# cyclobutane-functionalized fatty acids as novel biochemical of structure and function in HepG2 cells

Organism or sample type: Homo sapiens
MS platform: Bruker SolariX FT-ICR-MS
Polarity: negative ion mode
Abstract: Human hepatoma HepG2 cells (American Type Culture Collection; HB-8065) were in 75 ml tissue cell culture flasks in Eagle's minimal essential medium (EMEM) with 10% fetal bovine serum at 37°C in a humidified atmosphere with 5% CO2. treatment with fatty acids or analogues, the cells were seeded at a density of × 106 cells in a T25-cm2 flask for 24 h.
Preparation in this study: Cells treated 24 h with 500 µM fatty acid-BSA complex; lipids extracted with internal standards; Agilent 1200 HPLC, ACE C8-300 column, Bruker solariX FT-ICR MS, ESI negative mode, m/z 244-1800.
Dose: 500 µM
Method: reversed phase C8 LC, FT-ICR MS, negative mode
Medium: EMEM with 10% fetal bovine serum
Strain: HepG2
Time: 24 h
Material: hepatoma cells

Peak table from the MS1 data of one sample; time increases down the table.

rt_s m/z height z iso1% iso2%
1243 832.569 7.7e4 - - -
1244 830.550 6.3e4 - - -
1246 671.068 1.3e5 - - -
1255 857.652 1.0e5 - - -
1255 791.544 9.2e4 - - -
1256 776.583 1.0e5 - - -
1261 804.526 7.8e4 - - -
1267 592.352 5.9e4 - - -
1269 804.526 1.1e5 - - -
1271 1042.807 1.3e5 - - -
1277 806.592 1.0e5 - - -
1281 830.549 1.1e5 - - -
1283 276.875 7.1e4 - - -
1285 805.580 1.3e5 - - -
1287 831.639 9.7e4 - - -
1288 830.550 9.3e4 - - -
1291 804.587 1.2e5 - - -
1292 833.590 1.3e5 - - -
1293 402.298 7.6e4 - - -
1293 777.530 1.2e5 - - -
1293 804.526 1.2e5 - - -
1293 276.875 6.1e4 - - -
1299 719.518 1.0e5 - - -
1301 833.590 1.1e5 - - -
1309 671.069 1.0e5 - - -
1311 1479.440 6.4e4 - - -
1312 1060.844 1.2e5 - - -
1312 805.540 8.5e4 - - -
1313 617.537 1.1e5 - - -
1314 148.642 1.0e5 - - -
1314 297.789 9.3e4 - - -
1316 297.285 8.6e4 - - -
1319 981.100 8.9e4 - - -
1320 827.083 1.1e5 - - -
1323 402.298 7.4e4 - - -
1324 746.480 8.3e4 - - -
1326 802.541 9.0e4 - - -
1328 833.591 1.0e5 - - -
1328 857.654 1.0e5 - - -
1328 276.875 6.9e4 - - -
1328 268.875 6.6e4 - - -
1334 824.524 1.3e5 - - -
1334 806.592 7.6e4 - - -
1338 807.557 8.8e4 - - -
1338 259.530 5.3e4 - - -
1342 746.481 1.2e5 - - -
1343 268.537 1.2e5 - - -
1343 746.537 1.0e5 - - -
1345 776.582 1.3e5 - - -
1345 773.499 1.3e5 - - -
1345 1564.072 1.2e5 - - -
1347 807.558 1.0e5 - - -
1347 276.875 5.9e4 - - -
1350 802.541 9.2e4 - - -
1352 827.084 9.1e4 - - -
1358 748.497 1.0e5 - - -
1377 671.068 1.0e5 - - -
1386 650.322 7.4e4 - - -
1393 723.486 9.0e4 - - -
1395 824.524 8.7e4 - - -
1396 1564.075 1.1e5 - - -
1397 804.587 1.2e5 - - -
1397 957.540 1.1e5 - - -
1402 808.579 1.1e5 - - -
1405 907.509 1.2e5 - - -
1409 671.068 1.3e5 - - -
1409 745.485 9.6e4 - - -
1410 722.482 1.2e5 - - -
1411 268.537 9.6e4 - - -
1413 940.539 1.2e5 - - -
1414 780.548 1.2e5 - - -
1415 882.499 1.2e5 - - -
1418 981.099 1.0e5 - - -
1418 797.515 8.1e4 - - -
1419 285.852 7.3e4 - - -
1420 856.584 1.2e5 - - -
1423 827.083 1.1e5 - - -
1424 802.542 1.0e5 - - -
1425 294.524 9.6e4 3 58 -
1431 830.550 8.5e4 - - -
1436 770.488 1.3e5 - - -
1439 804.526 1.1e5 - - -
1440 871.511 1.2e5 - - -
1440 805.580 1.1e5 - - -
1444 649.809 7.1e4 - - -
1445 984.563 1.3e5 - - -
1445 746.488 1.2e5 - - -
1447 856.584 1.0e5 - - -
1447 786.489 9.3e4 - - -
1452 884.514 1.3e5 - - -
1453 1084.624 1.1e5 - - -
1456 827.084 1.2e5 - - -
1457 734.537 1.1e5 - - -
1458 286.858 7.1e4 - - -
1459 650.236 7.0e4 - - -
1461 580.485 1.1e5 - - -
1463 736.492 1.1e5 - - -
1463 245.507 8.1e4 - - -
1466 442.786 1.3e5 2 54 -
1466 177.120 5.8e4 - - -
1475 803.543 7.6e4 - - -
1476 805.540 1.0e5 - - -
1476 925.602 8.2e4 - - -
1476 268.537 5.7e4 - - -
1478 287.196 5.5e4 - - -
1479 724.476 1.1e5 - - -
1482 798.519 1.0e5 - - -
1484 659.452 1.2e5 - - -
1484 808.577 7.5e4 - - -
1485 786.488 9.9e4 - - -
1486 734.537 8.4e4 - - -
1486 249.182 6.9e4 - - -
1488 861.550 1.1e5 - - -
1488 828.545 8.5e4 - - -
1489 287.196 7.8e4 - - -
1490 899.540 1.2e5 - - -
1490 938.557 1.2e5 - - -
1492 254.179 1.1e5 - - -
1494 303.869 1.3e5 3 67 -
1494 262.852 1.1e5 3 71 -
1497 951.207 8.8e4 - - -
1501 803.544 1.1e5 - - -
1502 1647.063 1.3e5 1 93 -
1502 600.493 1.1e5 - - -
1503 194.176 9.4e4 - - -
1504 443.776 1.0e5 - - -
1504 177.524 6.6e4 - - -
1506 650.485 7.3e4 - - -
1507 813.520 1.1e5 - - -
1507 287.196 4.9e4 - - -
1508 608.515 7.6e4 - - -
1510 270.187 1.3e5 3 51 -
1511 1653.024 1.2e5 - - -
1513 1549.968 1.3e5 - - -
1514 760.478 1.2e5 - - -
1514 848.522 8.9e4 - - -
1514 806.475 8.0e4 - - -
1514 304.541 6.5e4 - - -
1515 746.496 1.1e5 - - -
1515 369.249 8.1e4 - - -
1515 147.709 6.9e4 - - -
1516 765.474 1.1e5 - - -
1518 1679.042 9.8e4 - - -
1518 382.257 9.1e4 - - -
1519 760.514 1.1e5 - - -
1519 857.588 8.9e4 - - -
1520 833.494 1.2e5 - - -
1521 854.559 1.0e5 - - -
1521 253.514 7.1e4 - - -
1522 789.507 1.1e5 - - -
1523 688.459 1.2e5 - - -
1523 612.482 8.3e4 - - -
1524 638.496 9.0e4 - - -
1524 826.519 8.9e4 - - -
1525 1042.628 1.2e5 - - -
1527 229.506 1.3e5 3 52 -
1528 275.532 6.7e4 - - -
1529 689.467 9.4e4 - - -
1531 262.187 6.7e4 - - -
1532 824.523 1.2e5 - - -
1532 1496.005 1.2e5 - - -
1533 296.540 1.3e5 3 57 -
1533 357.262 1.2e5 - - -
1533 715.472 1.1e5 - - -
1533 357.250 7.8e4 - - -
1534 1527.994 9.3e4 - - -
1535 687.483 1.2e5 - - -
1536 754.512 1.2e5 - - -
1536 915.536 9.8e4 - - -
1536 808.491 1.3e5 - - -
1536 1068.652 1.1e5 - - -
1536 305.210 7.9e4 - - -
1537 271.524 1.3e5 3 55 -
1537 982.541 1.2e5 - - -
1537 740.551 9.1e4 - - -
1538 456.803 1.3e5 2 63 -
1538 1026.221 1.2e5 - - -
1538 456.784 8.0e4 - - -
1540 1727.023 1.2e5 1 90 -
1541 370.270 1.3e5 - - -
1541 270.859 1.2e5 - - -
1543 774.529 8.7e4 - - -
1545 671.452 1.0e5 - - -
1545 763.388 9.7e4 - - -
1545 275.532 6.1e4 - - -
1545 713.521 1.2e5 - - -
1547 832.577 1.1e5 - - -
1548 1522.015 1.3e5 - - -
1548 697.467 7.6e4 - - -
1549 296.540 8.1e4 - - -
1550 249.533 8.2e4 - - -
1552 636.545 9.4e4 - - -
1553 804.577 9.3e4 - - -
1554 804.537 9.9e4 - - -
1554 854.561 8.4e4 - - -
1555 865.557 1.2e5 - - -
1557 1030.672 9.8e4 - - -
1559 268.203 8.0e4 - - -
1560 1521.005 1.1e5 - - -
1561 395.265 7.5e4 - - -
